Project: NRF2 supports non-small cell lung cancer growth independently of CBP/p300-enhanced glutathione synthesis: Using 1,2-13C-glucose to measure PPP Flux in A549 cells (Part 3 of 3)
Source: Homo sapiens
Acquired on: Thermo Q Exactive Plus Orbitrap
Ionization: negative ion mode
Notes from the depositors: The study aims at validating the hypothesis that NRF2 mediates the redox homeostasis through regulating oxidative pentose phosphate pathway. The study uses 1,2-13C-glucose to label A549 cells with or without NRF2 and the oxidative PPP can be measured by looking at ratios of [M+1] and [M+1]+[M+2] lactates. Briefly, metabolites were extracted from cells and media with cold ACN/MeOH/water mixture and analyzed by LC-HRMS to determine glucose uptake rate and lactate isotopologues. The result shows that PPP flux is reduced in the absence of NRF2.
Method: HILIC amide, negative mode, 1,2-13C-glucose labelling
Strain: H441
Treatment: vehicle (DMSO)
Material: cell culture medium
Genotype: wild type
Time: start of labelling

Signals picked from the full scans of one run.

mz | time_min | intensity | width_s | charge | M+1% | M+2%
137.985 | 0.46 | 7.2e4 | 22 | - | - | -
134.894 | 0.47 | 4.7e5 | 3 | - | - | -
94.029 | 0.47 | 9.6e4 | 14 | - | - | -
63.991 | 0.48 | 1.0e5 | 22 | - | - | -
248.931 | 0.48 | 7.3e4 | 7 | - | - | -
119.016 | 0.48 | 1.0e6 | 4 | - | - | -
232.979 | 0.48 | 1.4e5 | 27 | - | - | -
222.968 | 0.48 | 1.4e5 | 9 | - | - | -
135.970 | 0.48 | 1.1e6 | 5 | - | - | -
248.846 | 0.48 | 5.2e5 | 6 | - | - | -
126.904 | 0.48 | 2.0e5 | 21 | - | - | -
146.907 | 0.48 | 1.4e5 | 4 | - | - | -
242.176 | 0.48 | 7.8e4 | 18 | - | - | -
60.001 | 0.49 | 1.5e5 | 4 | - | - | -
137.966 | 0.50 | 7.2e4 | 3 | - | - | -
112.984 | 0.50 | 6.2e5 | 21 | - | - | -
99.924 | 0.51 | 1.1e5 | 13 | - | - | -
137.009 | 0.52 | 9.1e4 | 4 | - | - | -
71.012 | 0.52 | 1.1e5 | 2 | - | - | -
256.961 | 0.53 | 1.1e5 | 35 | - | - | -
135.970 | 0.53 | 1.1e6 | 4 | - | - | -
130.991 | 0.53 | 1.0e6 | 9 | - | - | -
116.929 | 0.53 | 9.2e4 | 2 | - | - | -
232.925 | 0.54 | 2.4e5 | 25 | - | - | -
249.100 | 0.54 | 5.3e5 | 5 | - | - | -
116.971 | 0.54 | 1.3e5 | 4 | - | - | -
248.944 | 0.54 | 7.5e4 | 4 | - | - | -
208.934 | 0.55 | 6.7e5 | 42 | - | - | -
354.086 | 0.55 | 1.1e5 | 39 | - | - | -
71.013 | 0.55 | 1.4e5 | 6 | - | - | -
61.019 | 0.56 | 1.5e5 | 2 | - | - | -
287.984 | 0.56 | 7.5e4 | 27 | - | - | -
162.939 | 0.56 | 1.0e5 | 8 | - | - | -
127.000 | 0.58 | 8.5e5 | 2 | 1 | 5 | -
116.971 | 0.58 | 1.2e5 | 3 | - | - | -
143.020 | 0.58 | 7.6e4 | 12 | - | - | -
120.015 | 0.58 | 9.6e4 | 24 | - | - | -
117.927 | 0.59 | 7.1e5 | 18 | 1 | 11 | -
135.970 | 0.59 | 1.1e6 | 4 | - | - | -
119.016 | 0.59 | 1.0e6 | 3 | - | - | -
369.097 | 0.59 | 9.1e4 | 9 | - | - | -
331.032 | 0.59 | 8.8e4 | 2 | - | - | -
146.907 | 0.60 | 1.4e5 | 6 | - | - | -
249.097 | 0.60 | 3.6e5 | 2 | - | - | -
149.993 | 0.60 | 2.3e5 | 55 | - | - | -
248.846 | 0.61 | 5.2e5 | 7 | - | - | -
188.971 | 0.61 | 1.1e5 | 46 | - | - | -
144.110 | 0.62 | 7.3e4 | 7 | - | - | -
127.000 | 0.62 | 9.8e5 | 1 | - | - | -
460.104 | 0.62 | 8.7e4 | 3 | - | - | -
185.060 | 0.63 | 7.8e4 | 3 | - | - | -
248.948 | 0.64 | 1.2e5 | 32 | - | - | -
127.000 | 0.64 | 9.1e5 | 5 | - | - | -
62.003 | 0.64 | 1.3e5 | 4 | - | - | -
208.072 | 0.64 | 7.2e4 | 6 | - | - | -
305.082 | 0.65 | 5.2e5 | 3 | 1 | 23 | -
116.971 | 0.65 | 1.2e5 | 4 | - | - | -
95.951 | 0.65 | 8.5e4 | 3 | - | - | -
119.016 | 0.65 | 1.0e6 | 2 | - | - | -
249.100 | 0.65 | 5.3e5 | 4 | - | - | -
135.970 | 0.66 | 1.1e6 | 3 | - | - | -
179.037 | 0.66 | 7.6e5 | 19 | - | - | -
166.022 | 0.66 | 1.4e5 | 30 | - | - | -
175.000 | 0.66 | 7.8e4 | 7 | - | - | -
248.962 | 0.66 | 6.8e5 | 28 | - | - | -
138.019 | 0.66 | 2.0e5 | 2 | - | - | -
323.961 | 0.66 | 7.2e4 | 8 | - | - | -
118.029 | 0.67 | 1.5e5 | 16 | - | - | -
604.852 | 0.67 | 9.8e4 | 2 | - | - | -
248.998 | 0.67 | 9.4e4 | 3 | - | - | -
130.956 | 0.67 | 8.8e4 | 13 | - | - | -
112.984 | 0.67 | 6.0e5 | 12 | - | - | -
71.013 | 0.67 | 1.3e5 | 9 | - | - | -
143.990 | 0.67 | 1.1e5 | 6 | - | - | -
135.044 | 0.67 | 7.7e4 | 5 | - | - | -
61.001 | 0.67 | 7.2e4 | 4 | - | - | -
248.846 | 0.69 | 5.1e5 | 5 | - | - | -
85.998 | 0.69 | 2.0e5 | 20 | - | - | -
237.950 | 0.69 | 7.8e4 | 5 | - | - | -
134.046 | 0.69 | 2.4e5 | 25 | - | - | -
156.004 | 0.69 | 1.5e5 | 46 | - | - | -
249.005 | 0.69 | 7.4e4 | 4 | - | - | -
248.933 | 0.69 | 7.2e4 | 2 | - | - | -
213.055 | 0.70 | 5.2e5 | 2 | 1 | 13 | -
103.039 | 0.70 | 8.0e4 | 4 | - | - | -
250.981 | 0.70 | 8.8e4 | 9 | - | - | -
116.971 | 0.71 | 1.2e5 | 5 | - | - | -
248.994 | 0.71 | 1.5e5 | 33 | - | - | -
293.176 | 0.71 | 1.2e5 | 6 | - | - | -
298.060 | 0.71 | 8.8e4 | 12 | - | - | -
249.002 | 0.71 | 7.6e4 | 3 | - | - | -
248.952 | 0.72 | 1.8e5 | 38 | - | - | -
119.946 | 0.72 | 2.9e5 | 39 | - | - | -
313.931 | 0.73 | 3.6e5 | 38 | - | - | -
286.912 | 0.73 | 1.7e5 | 21 | - | - | -
249.100 | 0.73 | 5.5e5 | 5 | - | - | -
62.003 | 0.73 | 1.3e5 | 6 | - | - | -
348.042 | 0.73 | 9.2e4 | 9 | - | - | -
140.985 | 0.74 | 3.5e5 | 41 | - | - | -
121.943 | 0.74 | 1.2e5 | 38 | - | - | -
135.970 | 0.75 | 1.1e6 | 4 | 1 | 3 | -
119.016 | 0.76 | 1.1e6 | 5 | - | - | -
127.000 | 0.76 | 9.2e5 | 11 | - | - | -
116.971 | 0.77 | 1.1e5 | 4 | - | - | -
248.846 | 0.77 | 5.1e5 | 5 | - | - | -
146.907 | 0.77 | 1.3e5 | 3 | - | - | -
130.991 | 0.78 | 9.2e5 | 1 | - | - | -
99.924 | 0.78 | 1.3e5 | 4 | - | - | -
112.954 | 0.78 | 7.5e4 | 20 | - | - | -
135.970 | 0.80 | 1.0e6 | 1 | - | - | -
273.127 | 0.80 | 4.7e5 | 4 | 2 | 24 | -
122.024 | 0.80 | 4.2e5 | 2 | 1 | 12 | -
249.100 | 0.80 | 4.1e5 | 6 | - | - | -
119.016 | 0.81 | 9.8e5 | 4 | - | - | -
141.923 | 0.81 | 9.1e4 | 2 | - | - | -
274.125 | 0.81 | 8.1e4 | 3 | - | - | -
287.143 | 0.81 | 8.0e4 | 3 | - | - | -
105.959 | 0.81 | 5.4e5 | 3 | - | - | -
130.991 | 0.82 | 7.9e5 | 10 | - | - | -
134.894 | 0.82 | 4.8e5 | 2 | - | - | -
473.282 | 0.82 | 2.1e5 | 4 | 1 | 48 | -
135.970 | 0.82 | 1.0e6 | 2 | - | - | -
98.948 | 0.82 | 2.4e5 | 3 | - | - | -
100.945 | 0.82 | 8.4e4 | 3 | - | - | -
421.227 | 0.83 | 8.3e4 | 3 | - | - | -
337.206 | 0.83 | 7.3e4 | 3 | - | - | -
321.210 | 0.83 | 2.6e5 | 4 | 1 | 21 | -
350.125 | 0.83 | 1.5e5 | 3 | - | - | -
422.066 | 0.83 | 8.0e4 | 4 | - | - | -
347.151 | 0.83 | 7.5e4 | 3 | - | - | -
339.200 | 0.84 | 8.0e5 | 4 | 1 | 27 | -
309.174 | 0.84 | 1.9e5 | 4 | - | - | -
279.164 | 0.84 | 1.6e5 | 4 | - | - | -
294.982 | 0.84 | 8.8e4 | 9 | - | - | -
305.010 | 0.84 | 8.1e4 | 16 | - | - | -
259.955 | 0.84 | 1.2e5 | 3 | - | - | -
504.044 | 0.84 | 1.1e5 | 3 | - | - | -
194.855 | 0.84 | 7.2e4 | 4 | - | - | -
125.042 | 0.85 | 1.6e5 | 39 | - | - | -
439.113 | 0.85 | 1.3e5 | 3 | - | - | -
353.200 | 0.85 | 1.2e5 | 3 | - | - | -
248.998 | 0.85 | 8.7e4 | 3 | - | - | -
276.033 | 0.85 | 7.3e4 | 2 | - | - | -
426.967 | 0.85 | 7.3e4 | 3 | - | - | -
134.894 | 0.85 | 1.0e6 | 9 | - | - | -
319.231 | 0.86 | 1.4e5 | 4 | - | - | -
135.894 | 0.86 | 1.3e5 | 7 | - | - | -
215.984 | 0.86 | 7.9e4 | 3 | - | - | -
365.139 | 0.86 | 7.6e4 | 3 | - | - | -
187.006 | 0.86 | 5.2e5 | 3 | - | - | -
188.985 | 0.86 | 1.0e5 | 2 | - | - | -
341.160 | 0.86 | 1.0e5 | 2 | - | - | -
279.127 | 0.87 | 1.5e5 | 3 | - | - | -
305.023 | 0.87 | 1.2e5 | 6 | - | - | -
291.007 | 0.87 | 9.9e4 | 5 | - | - | -
294.063 | 0.87 | 9.7e4 | 3 | - | - | -
314.995 | 0.87 | 8.7e4 | 5 | - | - | -
383.051 | 0.87 | 7.6e4 | 3 | - | - | -
167.836 | 0.87 | 2.8e5 | 9 | - | - | -
115.919 | 0.87 | 1.2e5 | 3 | - | - | -
96.959 | 0.87 | 1.1e5 | 5 | - | - | -
194.988 | 0.87 | 9.4e4 | 4 | - | - | -
146.986 | 0.87 | 8.8e4 | 4 | - | - | -
183.004 | 0.87 | 8.3e4 | 2 | - | - | -
154.050 | 0.87 | 7.2e4 | 6 | - | - | -
127.000 | 0.88 | 9.0e5 | 2 | 1 | 6 | -
100.932 | 0.88 | 3.5e5 | 3 | - | - | -
305.215 | 0.88 | 1.7e5 | 3 | - | - | -
172.991 | 0.88 | 1.7e5 | 2 | - | - | -
171.831 | 0.88 | 1.3e5 | 8 | - | - | -
273.017 | 0.88 | 1.1e5 | 5 | - | - | -
653.301 | 0.88 | 9.1e4 | 3 | - | - | -
259.001 | 0.88 | 7.3e4 | 4 | - | - | -
158.974 | 0.88 | 4.0e5 | 2 | - | - | -
321.174 | 0.88 | 3.2e5 | 3 | 1 | 27 | -
295.085 | 0.88 | 7.3e4 | 20 | - | - | -
281.143 | 0.88 | 1.4e5 | 3 | - | - | -
601.534 | 0.88 | 1.3e5 | 5 | 1 | 49 | -
241.010 | 0.88 | 1.0e5 | 5 | - | - | -
291.200 | 0.88 | 9.7e4 | 3 | - | - | -
181.053 | 0.88 | 8.5e4 | 2 | - | - | -
277.184 | 0.88 | 8.3e4 | 3 | - | - | -
162.981 | 0.88 | 7.8e4 | 3 | - | - | -
250.144 | 0.89 | 4.1e5 | 3 | 1 | 17 | -
137.966 | 0.89 | 1.5e5 | 6 | - | - | -
200.998 | 0.89 | 1.5e5 | 10 | - | - | -
377.283 | 0.89 | 9.4e4 | 3 | - | - | -
91.021 | 0.89 | 9.8e5 | 1 | - | - | -
336.074 | 0.89 | 8.2e4 | 1 | - | - | -
529.463 | 0.90 | 1.1e6 | 3 | 1 | 31 | -
564.344 | 0.90 | 6.6e5 | 3 | 1 | 38 | -
519.405 | 0.90 | 5.2e5 | 3 | 1 | 34 | -
248.847 | 0.90 | 4.7e5 | 7 | - | - | -
681.297 | 0.90 | 3.9e5 | 3 | - | - | -
192.883 | 0.90 | 3.3e5 | 4 | - | - | -
146.907 | 0.90 | 3.3e5 | 4 | - | - | -
516.406 | 0.90 | 2.2e5 | 2 | - | - | -
678.297 | 0.90 | 1.9e5 | 3 | - | - | -
431.139 | 0.90 | 1.6e5 | 2 | - | - | -
447.134 | 0.90 | 1.5e5 | 4 | - | - | -
165.022 | 0.90 | 1.5e5 | 16 | - | - | -
545.458 | 0.90 | 1.3e5 | 2 | - | - | -
555.421 | 0.90 | 1.0e5 | 3 | - | - | -
227.165 | 0.90 | 9.1e4 | 4 | - | - | -
543.442 | 0.90 | 9.1e4 | 2 | - | - | -
255.196 | 0.90 | 8.5e4 | 6 | - | - | -
155.873 | 0.90 | 8.3e4 | 4 | - | - | -
699.131 | 0.90 | 7.4e4 | 3 | - | - | -
655.123 | 0.90 | 7.4e4 | 1 | - | - | -
209.154 | 0.90 | 7.3e4 | 4 | - | - | -
190.883 | 0.90 | 4.2e5 | 3 | - | - | -
605.479 | 0.90 | 1.6e5 | 2 | 1 | 45 | -
577.448 | 0.90 | 8.9e4 | 2 | - | - | -
413.853 | 0.90 | 8.8e4 | 2 | - | - | -
479.374 | 0.91 | 2.4e5 | 3 | 1 | 48 | -
533.421 | 0.91 | 2.3e5 | 3 | 1 | 47 | -
376.286 | 0.91 | 2.3e5 | 3 | - | - | -
280.945 | 0.91 | 1.7e5 | 3 | - | - | -
60.001 | 0.91 | 1.3e5 | 4 | - | - | -
346.177 | 0.91 | 1.1e5 | 2 | - | - | -
415.853 | 0.91 | 9.2e4 | 2 | - | - | -
395.389 | 0.91 | 8.3e4 | 1 | - | - | -
489.395 | 0.91 | 1.9e5 | 2 | 1 | 34 | -
148.906 | 0.91 | 1.5e5 | 4 | - | - | -
253.075 | 0.91 | 1.4e5 | 11 | - | - | -
595.102 | 0.91 | 9.3e4 | 2 | - | - | -
671.267 | 0.91 | 9.0e4 | 3 | - | - | -
409.312 | 0.91 | 8.3e4 | 1 | - | - | -
136.973 | 0.91 | 8.1e4 | 4 | - | - | -
213.963 | 0.92 | 2.8e5 | 3 | - | - | -
508.282 | 0.92 | 1.4e5 | 2 | - | - | -
655.422 | 0.92 | 1.3e5 | 3 | - | - | -
417.337 | 0.92 | 1.2e5 | 4 | - | - | -
531.470 | 0.92 | 1.1e5 | 2 | - | - | -
92.994 | 0.92 | 1.1e5 | 3 | - | - | -
623.573 | 0.92 | 1.1e5 | 2 | - | - | -
507.122 | 0.92 | 9.8e4 | 2 | - | - | -
655.160 | 0.92 | 9.3e4 | 2 | - | - | -
381.374 | 0.92 | 8.2e4 | 3 | - | - | -
461.116 | 0.92 | 8.0e4 | 2 | - | - | -
471.384 | 0.92 | 7.7e4 | 2 | - | - | -
341.270 | 0.92 | 7.4e4 | 5 | - | - | -
132.899 | 0.92 | 7.4e4 | 6 | - | - | -
94.029 | 0.92 | 7.3e4 | 9 | - | - | -
119.016 | 0.92 | 1.1e6 | 6 | - | - | -
359.296 | 0.92 | 5.5e5 | 2 | 1 | 26 | -
527.235 | 0.92 | 4.0e5 | 3 | 1 | 39 | -
349.251 | 0.92 | 2.4e5 | 3 | - | - | -
698.287 | 0.92 | 2.3e5 | 3 | 1 | 40 | -
595.542 | 0.92 | 2.2e5 | 3 | 1 | 41 | -
513.220 | 0.92 | 2.1e5 | 2 | - | - | -
387.097 | 0.92 | 1.7e5 | 3 | - | - | -
367.358 | 0.92 | 1.6e5 | 3 | - | - | -
423.312 | 0.92 | 1.2e5 | 2 | - | - | -
356.852 | 0.92 | 1.2e5 | 1 | - | - | -
197.154 | 0.92 | 1.2e5 | 8 | - | - | -
353.343 | 0.92 | 1.1e5 | 2 | - | - | -
467.214 | 0.92 | 1.1e5 | 3 | - | - | -
199.849 | 0.92 | 1.0e5 | 2 | - | - | -
248.948 | 0.92 | 9.6e4 | 3 | - | - | -
773.588 | 0.92 | 8.7e4 | 4 | - | - | -
339.327 | 0.92 | 8.6e5 | 2 | 1 | 25 | -
179.037 | 0.92 | 7.9e5 | 6 | - | - | -
257.939 | 0.92 | 2.7e5 | 5 | - | - | -
511.277 | 0.92 | 1.4e5 | 3 | - | - | -
445.085 | 0.92 | 1.3e5 | 3 | - | - | -
144.991 | 0.92 | 1.3e5 | 3 | - | - | -
337.311 | 0.92 | 1.0e5 | 3 | - | - | -
266.078 | 0.92 | 9.7e4 | 3 | - | - | -
166.039 | 0.93 | 1.2e6 | 3 | 1 | 8 | -
311.296 | 0.93 | 1.1e6 | 3 | 1 | 29 | -
239.129 | 0.93 | 7.8e5 | 3 | 1 | 24 | -
249.100 | 0.93 | 5.4e5 | 7 | - | - | -
351.185 | 0.93 | 4.8e5 | 3 | - | - | -
235.064 | 0.93 | 2.8e5 | 4 | - | - | -
325.311 | 0.93 | 2.6e5 | 2 | - | - | -
352.858 | 0.93 | 2.4e5 | 2 | - | - | -
388.816 | 0.93 | 2.0e5 | 2 | - | - | -
386.819 | 0.93 | 2.0e5 | 2 | - | - | -
363.185 | 0.93 | 1.7e5 | 6 | - | - | -
309.280 | 0.93 | 1.7e5 | 2 | - | - | -
682.300 | 0.93 | 1.4e5 | 3 | - | - | -
523.080 | 0.93 | 1.3e5 | 2 | - | - | -
433.103 | 0.93 | 1.0e5 | 1 | - | - | -
286.951 | 0.93 | 9.8e4 | 2 | - | - | -
428.873 | 0.93 | 9.3e4 | 2 | - | - | -
247.170 | 0.93 | 9.3e4 | 2 | - | - | -
259.936 | 0.93 | 9.0e4 | 4 | - | - | -
169.086 | 0.93 | 8.2e4 | 3 | - | - | -
598.516 | 0.93 | 7.7e4 | 2 | - | - | -
157.122 | 0.93 | 1.1e6 | 4 | - | - | -
388.156 | 0.93 | 1.1e6 | 3 | 1 | 30 | -
149.008 | 0.93 | 8.5e5 | 4 | - | - | -
297.280 | 0.93 | 5.4e5 | 4 | - | - | -
248.990 | 0.93 | 3.0e5 | 46 | - | - | -
264.160 | 0.93 | 2.0e5 | 3 | - | - | -
195.138 | 0.93 | 1.8e5 | 4 | - | - | -
354.855 | 0.93 | 1.8e5 | 2 | - | - | -
226.061 | 0.93 | 1.6e5 | 3 | - | - | -
134.864 | 0.93 | 1.5e5 | 5 | - | - | -
450.061 | 0.93 | 1.5e5 | 2 | - | - | -
173.117 | 0.93 | 1.4e5 | 6 | - | - | -
209.004 | 0.93 | 1.3e5 | 5 | - | - | -
197.962 | 0.93 | 1.2e5 | 3 | - | - | -
370.305 | 0.93 | 8.7e4 | 2 | - | - | -
343.170 | 0.94 | 4.4e5 | 3 | 1 | 29 | -
390.240 | 0.94 | 4.0e5 | 4 | - | - | -
381.241 | 0.94 | 1.9e5 | 4 | - | - | -
419.051 | 0.94 | 1.8e5 | 2 | - | - | -
359.084 | 0.94 | 1.8e5 | 3 | - | - | -
275.165 | 0.94 | 1.6e5 | 2 | - | - | -
197.092 | 0.94 | 1.2e5 | 4 | - | - | -
62.003 | 0.94 | 9.9e4 | 8 | - | - | -
488.238 | 0.94 | 1.3e6 | 3 | 1 | 31 | -
242.176 | 0.94 | 1.2e6 | 3 | 1 | 14 | -
233.154 | 0.94 | 8.1e5 | 3 | 1 | 18 | -
68.994 | 0.94 | 7.3e5 | 3 | - | - | -
329.270 | 0.94 | 5.6e5 | 3 | 1 | 33 | -
521.083 | 0.94 | 4.4e5 | 3 | 1 | 43 | -
316.075 | 0.94 | 4.2e5 | 3 | - | - | -
74.989 | 0.94 | 3.1e5 | 4 | - | - | -
259.813 | 0.94 | 2.7e5 | 4 | - | - | -
224.032 | 0.94 | 2.1e5 | 3 | - | - | -
390.813 | 0.94 | 1.7e5 | 2 | - | - | -
150.008 | 0.94 | 1.6e5 | 2 | - | - | -
279.160 | 0.94 | 1.3e5 | 6 | - | - | -
176.997 | 0.94 | 1.2e5 | 5 | - | - | -
249.003 | 0.94 | 1.0e5 | 3 | - | - | -
126.904 | 0.95 | 1.0e6 | 3 | - | - | -
93.000 | 0.95 | 5.9e5 | 3 | - | - | -
507.031 | 0.95 | 3.5e5 | 4 | 1 | 46 | -
326.270 | 0.95 | 3.2e5 | 3 | - | - | -
471.943 | 0.95 | 2.3e5 | 8 | - | - | -
421.299 | 0.95 | 2.3e5 | 4 | - | - | -
183.138 | 0.95 | 1.9e5 | 7 | - | - | -
588.232 | 0.95 | 1.1e5 | 1 | - | - | -
225.007 | 0.95 | 6.8e5 | 4 | - | - | -
92.020 | 0.95 | 3.7e5 | 3 | - | - | -
167.019 | 0.95 | 3.5e5 | 3 | - | - | -
70.816 | 0.95 | 3.2e5 | 3 | - | - | -
567.536 | 0.95 | 3.1e5 | 3 | 1 | 32 | -
433.066 | 0.95 | 2.9e5 | 4 | - | - | -
343.285 | 0.95 | 2.8e5 | 3 | - | - | -
381.195 | 0.95 | 2.5e5 | 3 | - | - | -
353.210 | 0.95 | 2.4e5 | 4 | - | - | -
277.166 | 0.95 | 2.4e5 | 3 | - | - | -
317.072 | 0.95 | 2.0e5 | 2 | - | - | -
258.242 | 0.95 | 1.6e5 | 3 | - | - | -
323.171 | 0.95 | 1.6e5 | 2 | - | - | -
251.059 | 0.95 | 1.5e5 | 10 | - | - | -
153.022 | 0.95 | 1.3e5 | 2 | - | - | -
358.993 | 0.95 | 1.3e5 | 6 | - | - | -
365.267 | 0.96 | 9.1e5 | 4 | 1 | 23 | -
389.076 | 0.96 | 6.6e5 | 3 | 1 | 26 | 19
539.505 | 0.96 | 4.9e5 | 2 | 1 | 45 | -
117.018 | 0.96 | 4.0e5 | 7 | - | - | -
369.301 | 0.96 | 3.6e5 | 3 | - | - | -
351.252 | 0.96 | 3.5e5 | 2 | - | - | -
301.023 | 0.96 | 3.1e5 | 4 | - | - | -
303.233 | 0.96 | 2.7e5 | 3 | - | - | -
338.240 | 0.96 | 2.2e5 | 3 | - | - | -
221.154 | 0.96 | 1.9e5 | 4 | - | - | -
439.264 | 0.96 | 1.3e5 | 3 | - | - | -
374.477 | 0.96 | 1.2e5 | 1 | - | - | -
434.556 | 0.96 | 9.9e4 | 2 | - | - | -
417.322 | 0.96 | 5.1e5 | 3 | 1 | 36 | -
359.048 | 0.96 | 4.6e5 | 3 | - | - | -
279.233 | 0.96 | 4.4e5 | 3 | - | - | -
375.024 | 0.96 | 2.6e5 | 3 | - | - | -
399.323 | 0.96 | 1.9e5 | 3 | - | - | -
337.187 | 0.96 | 1.9e5 | 3 | - | - | -
484.783 | 0.96 | 1.6e5 | 3 | - | - | -
403.289 | 0.96 | 1.6e5 | 4 | - | - | -
375.260 | 0.96 | 1.5e5 | 2 | - | - | -
263.202 | 0.96 | 1.4e5 | 2 | - | - | -
433.971 | 0.96 | 1.2e5 | 2 | - | - | -
219.102 | 0.96 | 1.4e6 | 3 | 1 | 19 | 7
299.044 | 0.96 | 1.4e6 | 3 | - | - | -
186.113 | 0.96 | 5.7e5 | 2 | - | - | -
300.026 | 0.96 | 4.3e5 | 4 | - | - | -
511.473 | 0.96 | 3.1e5 | 2 | - | - | -
154.993 | 0.96 | 2.6e5 | 10 | - | - | -
156.997 | 0.96 | 2.4e5 | 48 | - | - | -
225.149 | 0.96 | 2.3e5 | 4 | - | - | -
295.155 | 0.96 | 1.9e5 | 2 | - | - | -
285.010 | 0.96 | 1.9e5 | 2 | - | - | -
295.264 | 0.96 | 1.7e5 | 5 | - | - | -
482.783 | 0.96 | 1.6e5 | 4 | - | - | -
434.012 | 0.96 | 1.6e5 | 2 | - | - | -
270.995 | 0.96 | 1.5e5 | 3 | - | - | -
155.107 | 0.96 | 1.4e5 | 19 | - | - | -
157.050 | 0.96 | 1.2e5 | 10 | - | - | -
70.055 | 0.96 | 1.1e5 | 1 | - | - | -
436.272 | 0.97 | 1.1e6 | 3 | 1 | 19 | -
277.144 | 0.97 | 7.3e5 | 3 | - | - | -
253.217 | 0.97 | 5.9e5 | 3 | - | - | -
63.808 | 0.97 | 4.2e5 | 3 | - | - | -
315.254 | 0.97 | 4.1e5 | 3 | - | - | -
193.090 | 0.97 | 3.2e5 | 3 | - | - | -
439.246 | 0.97 | 2.9e5 | 4 | - | - | -
